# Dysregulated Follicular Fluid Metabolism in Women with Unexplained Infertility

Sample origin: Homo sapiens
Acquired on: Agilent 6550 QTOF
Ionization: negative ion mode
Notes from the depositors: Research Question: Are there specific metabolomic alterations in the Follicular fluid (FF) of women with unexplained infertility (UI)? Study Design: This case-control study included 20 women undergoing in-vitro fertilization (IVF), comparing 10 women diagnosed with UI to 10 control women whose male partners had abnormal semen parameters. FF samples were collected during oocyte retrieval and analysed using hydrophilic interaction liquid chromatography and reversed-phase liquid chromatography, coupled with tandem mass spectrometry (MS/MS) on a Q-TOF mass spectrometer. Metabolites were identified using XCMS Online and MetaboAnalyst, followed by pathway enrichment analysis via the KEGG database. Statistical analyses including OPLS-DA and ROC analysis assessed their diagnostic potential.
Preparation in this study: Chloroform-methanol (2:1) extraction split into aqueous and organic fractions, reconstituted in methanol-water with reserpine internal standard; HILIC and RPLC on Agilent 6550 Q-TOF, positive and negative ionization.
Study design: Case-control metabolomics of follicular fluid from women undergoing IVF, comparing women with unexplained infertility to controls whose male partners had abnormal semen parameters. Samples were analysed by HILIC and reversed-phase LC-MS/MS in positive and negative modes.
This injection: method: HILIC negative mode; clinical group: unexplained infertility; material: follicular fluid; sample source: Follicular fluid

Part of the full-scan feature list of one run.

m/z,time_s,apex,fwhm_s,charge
419.0044,739,6.7e2,12,-
497.2760,739,5.9e2,35,-
307.1894,739,4.8e2,28,-
437.0152,739,3.8e2,13,-
260.9980,740,1.2e3,10,-
255.2326,740,1.1e3,84,-
229.0090,740,1.0e3,12,-
272.9908,740,1.0e3,8,-
122.0244,740,4.7e2,25,-
248.0448,740,4.4e2,7,-
371.9078,740,4.1e2,51,-
455.0194,740,3.7e2,12,-
507.3285,740,3.2e2,11,-
170.9901,741,1.3e3,15,-
326.0307,741,1.3e3,35,-
296.9969,741,1.1e3,22,-
525.2927,741,1.1e3,44,1
358.9926,741,9.8e2,12,-
146.0241,741,7.3e2,66,-
355.0095,741,7.0e2,13,-
506.3253,741,5.6e2,26,-
137.8912,741,5.5e2,63,-
310.2103,741,5.3e2,34,-
249.9768,741,5.0e2,32,-
567.3518,741,4.5e2,16,-
268.9944,742,1.4e3,39,-
383.0095,742,1.2e3,49,-
282.0401,742,7.6e2,39,-
128.0366,742,6.9e2,57,-
132.8971,742,6.4e2,13,-
443.0164,742,4.5e2,14,-
431.0031,742,4.4e2,8,-
475.0200,742,3.3e2,22,-
166.9945,743,1.4e3,156,-
290.0850,743,1.4e3,30,-
356.9990,743,1.2e3,17,-
397.0102,743,8.6e2,17,-
379.0014,743,8.2e2,17,-
326.0656,743,4.6e2,33,-
261.8104,743,4.6e2,11,-
183.0295,743,3.9e2,13,-
479.0207,743,3.6e2,10,-
566.3443,745,1.2e3,36,-
280.9944,745,1.1e3,19,-
245.0000,745,1.1e3,14,-
260.9925,745,9.4e2,8,-
176.9965,745,9.4e2,27,-
144.9924,745,6.7e2,21,-
198.8066,745,6.6e2,16,-
447.3456,745,4.7e2,21,-
102.9994,745,4.6e2,32,-
156.8652,745,3.9e2,50,-
212.9999,747,1.3e3,18,-
282.9809,747,1.2e3,13,-
321.0080,747,1.1e3,9,-
286.9921,747,1.1e3,11,-
464.3025,747,9.8e2,45,-
145.0129,747,8.3e2,20,-
176.0101,747,6.8e2,9,-
186.8738,747,6.5e2,11,-
409.0054,747,6.0e2,8,-
407.0197,747,4.8e2,14,-
445.0086,747,4.7e2,12,-
463.0147,747,4.4e2,22,-
495.3323,747,2.7e2,19,-
115.9200,748,1.3e3,68,-
358.9987,748,1.2e3,18,-
250.9996,748,1.1e3,25,-
349.0063,748,9.9e2,23,-
157.8625,748,7.6e2,91,-
359.0976,748,6.6e2,26,-
346.0907,748,6.4e2,19,-
181.8373,748,5.3e2,34,-
159.0288,748,5.3e2,8,-
451.0119,748,5.2e2,12,-
409.0320,748,4.9e2,14,-
407.0000,748,4.1e2,15,-
335.9302,748,4.0e2,14,-
543.2773,748,3.4e2,11,-
177.0187,749,1.3e3,23,-
427.2147,749,6.0e2,36,-
178.0165,749,3.7e2,7,-
333.2055,749,3.6e2,21,-
137.0242,750,6.2e2,105,-
427.0182,750,6.1e2,19,-
258.9225,750,6.0e2,24,-
132.9008,750,5.9e2,4,-
393.0091,750,5.6e2,17,-
151.1123,750,3.9e2,11,-
319.0002,751,1.4e3,37,-
188.0563,751,7.0e2,22,-
433.0092,751,6.6e2,7,-
235.9924,751,5.3e2,18,-
461.0072,751,4.8e2,20,-
453.0182,751,4.6e2,12,-
187.9409,751,3.9e2,38,-
373.9046,751,3.6e2,13,-
240.9894,752,1.3e3,30,-
326.9944,752,1.2e3,25,-
164.9989,752,1.1e3,18,-
363.0084,752,9.8e2,34,-
245.0435,752,9.8e2,38,-
292.9855,752,8.8e2,15,-
383.0044,752,7.5e2,12,-
524.2970,752,7.1e2,25,-
137.0219,752,7.0e2,27,-
403.0115,752,6.7e2,41,-
170.0175,752,5.9e2,68,-
179.8406,752,5.5e2,88,-
431.0201,752,5.3e2,10,-
205.9935,752,4.1e2,14,-
457.0096,752,4.0e2,12,-
331.0024,753,1.2e3,50,-
324.9959,753,1.2e3,7,-
266.9859,753,1.1e3,12,-
341.0039,753,1.1e3,15,-
188.0051,753,1.0e3,19,-
211.0001,753,9.2e2,11,-
539.2486,753,8.5e2,36,-
127.0028,753,6.2e2,12,-
297.2048,753,3.9e2,23,-
298.1567,753,3.6e2,10,-
262.9948,754,1.3e3,36,-
284.9929,754,1.1e3,13,-
374.9957,754,7.5e2,22,-
389.0097,754,7.1e2,12,-
465.3056,754,5.7e2,31,-
166.8328,754,5.1e2,22,-
539.4297,754,4.8e2,34,-
156.9913,754,4.3e2,7,-
451.3036,754,3.4e2,10,-
449.3057,754,3.2e2,10,-
567.3443,754,3.0e2,14,-
307.0002,757,1.3e3,27,-
171.0185,757,8.1e2,40,-
435.0821,757,6.5e2,56,-
542.2691,757,6.3e2,27,-
479.2328,757,3.4e2,10,-
252.9923,759,1.4e3,95,-
208.9842,759,1.3e3,28,-
315.0030,759,1.2e3,25,-
173.8298,759,9.1e2,46,-
385.0034,759,7.2e2,11,-
276.0918,759,5.5e2,13,-
346.0925,759,5.4e2,6,-
101.0241,759,5.0e2,55,-
159.0073,759,5.0e2,23,-
428.9966,759,4.5e2,9,-
441.0038,759,4.1e2,9,-
163.8395,759,3.6e2,10,-
391.0946,759,3.4e2,16,-
147.0084,760,1.2e3,48,-
365.0029,760,1.1e3,17,-
177.0394,760,1.1e3,49,-
176.0129,760,8.5e2,24,-
449.0159,760,5.7e2,15,-
313.1691,760,4.2e2,30,-
325.2351,760,4.0e2,14,-
160.9875,760,3.9e2,8,-
100.0121,760,3.8e2,12,-
286.9974,761,1.3e3,11,-
120.9901,761,1.2e3,101,-
206.9909,761,1.2e3,45,-
263.0129,761,9.0e2,8,-
479.3367,761,8.1e2,50,1
198.8072,761,6.4e2,50,-
323.2222,761,6.3e2,25,-
176.0379,761,5.7e2,7,-
209.0421,761,5.4e2,13,-
431.0096,761,5.4e2,15,-
359.1017,761,4.2e2,6,-
135.0455,761,4.2e2,9,-
297.2083,761,4.0e2,8,-
384.1568,761,3.8e2,18,-
526.2961,761,3.6e2,18,-
373.9004,761,3.1e2,14,-
371.0114,762,1.1e3,29,-
230.9979,762,1.1e3,11,-
379.0060,762,9.3e2,14,-
285.0401,762,8.4e2,47,-
448.3069,762,8.0e2,16,-
183.0050,762,7.1e2,32,-
443.0118,762,5.3e2,13,-
385.1673,762,4.3e2,10,-
257.0678,762,4.2e2,8,-
161.0059,763,9.4e2,34,-
294.9997,763,8.7e2,11,-
635.0557,763,5.7e2,38,-
455.3362,763,3.6e2,11,-
200.8045,763,3.4e2,6,-
543.2785,763,3.4e2,12,-
340.9978,764,1.0e3,10,-
401.0041,764,9.3e2,62,-
358.9935,764,8.8e2,16,-
361.0083,764,7.5e2,13,-
365.0095,764,7.4e2,10,-
413.0124,764,7.0e2,15,-
448.0048,764,6.5e2,14,-
393.0111,764,6.2e2,14,-
460.2915,764,5.7e2,18,-
222.8429,764,5.3e2,29,-
268.9995,765,1.4e3,10,-
161.0436,765,1.3e3,59,-
276.9939,765,1.2e3,20,-
270.9845,765,1.1e3,14,-
363.0029,765,9.5e2,10,-
144.9913,765,6.9e2,19,-
539.2526,765,6.6e2,12,-
285.2041,765,6.6e2,25,-
448.0110,765,6.2e2,42,-
404.9975,765,5.6e2,42,-
472.2921,765,4.3e2,14,-
517.3886,765,4.2e2,11,-
295.1892,765,3.2e2,6,-
222.9955,766,1.3e3,13,-
288.9989,766,1.1e3,14,-
399.0058,766,8.9e2,14,-
313.2342,766,7.0e2,50,-
145.0131,766,7.0e2,11,-
343.0049,766,6.5e2,19,-
395.0098,766,5.8e2,15,-
423.0043,766,5.5e2,10,-
139.0040,766,5.2e2,16,-
276.0484,766,4.4e2,31,-
451.0130,766,3.9e2,10,-
108.0453,766,3.9e2,11,-
383.1521,768,1.4e3,31,-
294.9935,768,8.0e2,10,-
156.9902,768,7.1e2,10,-
274.0526,768,6.4e2,21,-
377.0078,768,6.4e2,8,-
107.0500,768,5.9e2,70,-
434.9960,768,5.8e2,18,-
248.0385,768,4.9e2,9,-
193.0539,768,4.1e2,18,-
298.9966,771,1.3e3,27,-
449.2544,771,9.9e2,44,-
419.0788,771,7.5e2,55,-
327.1797,771,6.4e2,21,-
421.0049,771,5.1e2,13,-
535.3993,771,4.7e2,36,-
166.8316,771,4.6e2,22,-
296.9958,772,1.0e3,9,-
167.0203,772,8.5e2,83,-
282.0407,772,8.4e2,23,-
176.0412,772,7.7e2,11,-
429.0027,772,7.4e2,10,-
263.0884,772,7.1e2,51,-
127.0046,772,7.0e2,13,-
258.8188,772,6.9e2,131,-
445.0133,772,6.5e2,13,-
413.0056,772,6.4e2,7,-
180.0676,772,5.8e2,17,-
186.8736,772,5.4e2,38,-
468.3770,772,3.9e2,21,-
229.0091,773,1.1e3,8,-
181.0115,773,7.0e2,10,-
110.9746,773,6.5e2,11,-
463.0171,773,5.9e2,16,-
347.1009,773,5.6e2,14,-
437.3256,773,5.5e2,13,-
122.0250,773,4.9e2,8,-
441.0137,773,4.6e2,11,-
178.0146,773,4.0e2,12,-
449.3108,773,3.9e2,23,-
352.9949,774,7.5e2,14,-
285.2078,774,7.3e2,34,-
137.8916,774,6.3e2,34,-
293.2118,774,4.7e2,10,-
208.9366,774,3.2e2,7,-
235.0962,775,1.1e3,33,-
278.9982,775,9.5e2,13,-
386.9954,775,8.3e2,37,-
406.9973,775,6.0e2,13,-
189.9904,775,5.9e2,28,-
276.9372,775,4.8e2,14,-
481.2501,775,4.5e2,6,-
447.3470,775,4.2e2,8,-
491.3747,775,3.4e2,13,-
333.0010,776,1.3e3,12,-
304.9850,776,1.1e3,7,-
276.9897,776,1.1e3,15,-
389.0056,776,9.0e2,35,-
326.9895,776,8.9e2,13,-
151.0003,776,7.8e2,8,-
251.0345,776,5.8e2,21,-
174.9547,776,3.5e2,32,-
449.0642,776,3.1e2,24,-
296.9992,778,1.3e3,47,-
321.0059,778,9.9e2,9,-
334.9975,778,9.9e2,9,-
341.0035,778,9.3e2,8,-
210.9908,778,8.2e2,9,-
403.0060,778,6.8e2,6,-
209.0446,778,4.8e2,10,-
207.0481,778,3.7e2,13,-
302.9885,779,1.1e3,13,-
338.9987,779,1.1e3,16,-
371.0085,779,9.0e2,31,-
289.0119,779,8.5e2,12,-
222.8414,779,5.9e2,14,-
407.0034,779,5.7e2,13,-
148.9861,779,4.9e2,15,-
103.0008,779,4.2e2,23,-
343.9936,779,3.9e2,14,-
391.0912,779,3.5e2,18,-
164.9987,781,9.7e2,13,-
433.0117,781,8.9e2,31,-
390.9974,781,6.5e2,10,-
309.2009,781,6.3e2,10,-
392.9999,781,6.1e2,10,-
370.1225,781,4.0e2,20,-
244.9884,784,1.2e3,10,-
127.0039,784,9.4e2,5,-
381.0006,784,8.4e2,29,-
363.0099,784,8.2e2,20,-
137.0253,784,7.7e2,8,-
361.2365,784,6.7e2,32,-
157.0111,784,5.4e2,19,-
445.0689,784,4.9e2,13,-
280.9833,785,9.7e2,13,-
295.0016,785,9.3e2,17,-
282.0407,785,6.0e2,7,-
257.1029,785,5.2e2,15,-
337.2379,785,4.1e2,20,-
454.3245,785,3.9e2,21,-
479.0312,785,3.4e2,16,-
286.9960,786,1.4e3,31,-
401.0052,786,1.1e3,53,-
146.0259,786,8.4e2,18,-
223.1357,786,7.8e2,13,-
271.2273,786,7.5e2,107,-
429.0149,786,7.2e2,28,-
465.0104,786,4.9e2,10,-
101.0256,786,3.7e2,9,-
254.9893,787,1.3e3,31,-
300.9989,787,1.3e3,36,-
308.9946,787,1.3e3,35,-
356.9991,787,1.3e3,25,-
333.0047,787,1.2e3,23,-
234.9927,787,1.2e3,53,-
383.0062,787,1.1e3,40,-
230.9971,787,1.1e3,12,-
190.0154,787,7.9e2,54,-
176.0116,787,7.6e2,63,-
104.9952,787,7.1e2,49,-
181.0090,787,6.7e2,11,-
346.0912,787,6.5e2,41,-
461.0016,787,4.8e2,11,-
364.9999,788,9.6e2,22,-
110.9581,788,8.3e2,41,-
359.0030,788,8.1e2,43,-
139.0000,788,7.2e2,57,-
325.2360,788,4.5e2,58,-
407.2793,788,3.6e2,20,-
272.9943,789,1.2e3,10,-
313.0015,789,9.4e2,36,-
499.2908,789,7.8e2,26,-
445.0127,789,6.3e2,17,-
276.0490,789,5.0e2,33,-
403.0216,789,5.0e2,11,-
371.9062,789,4.1e2,9,-
340.2026,789,4.1e2,14,-
122.0255,789,3.8e2,12,-
334.9979,791,1.3e3,37,-
194.9049,791,1.3e3,45,-
278.9901,791,1.3e3,22,-
304.9931,791,1.1e3,16,-
218.9896,791,9.8e2,9,-
238.9939,791,9.3e2,45,-
224.9930,791,8.9e2,20,-
451.0093,791,6.1e2,24,-
100.9422,791,5.3e2,12,-
441.0213,791,4.9e2,13,-
193.0513,791,3.7e2,10,-
508.3405,791,3.4e2,36,-
249.0879,793,1.4e3,14,-
233.0032,793,1.2e3,33,-
276.9947,793,1.2e3,16,-
166.9937,793,1.1e3,84,-
302.9932,793,9.8e2,11,-
352.9863,793,8.4e2,12,-
435.3048,793,6.2e2,8,-
645.2416,793,6.0e2,16,-
449.0079,793,5.9e2,41,-
375.0319,793,5.2e2,13,-
413.2002,793,4.8e2,34,-
347.0914,793,4.2e2,11,-
416.1243,793,3.9e2,12,-
324.9939,796,1.3e3,41,-
223.0979,796,8.0e2,28,-
133.0646,796,7.8e2,72,-
285.0423,796,7.0e2,16,-
185.0024,796,6.9e2,65,-
361.0032,796,6.4e2,11,-
329.0931,796,5.0e2,19,-
517.3891,796,4.1e2,29,-
441.0048,796,3.8e2,19,-
336.9942,797,1.3e3,35,-
244.9832,797,1.2e3,18,-
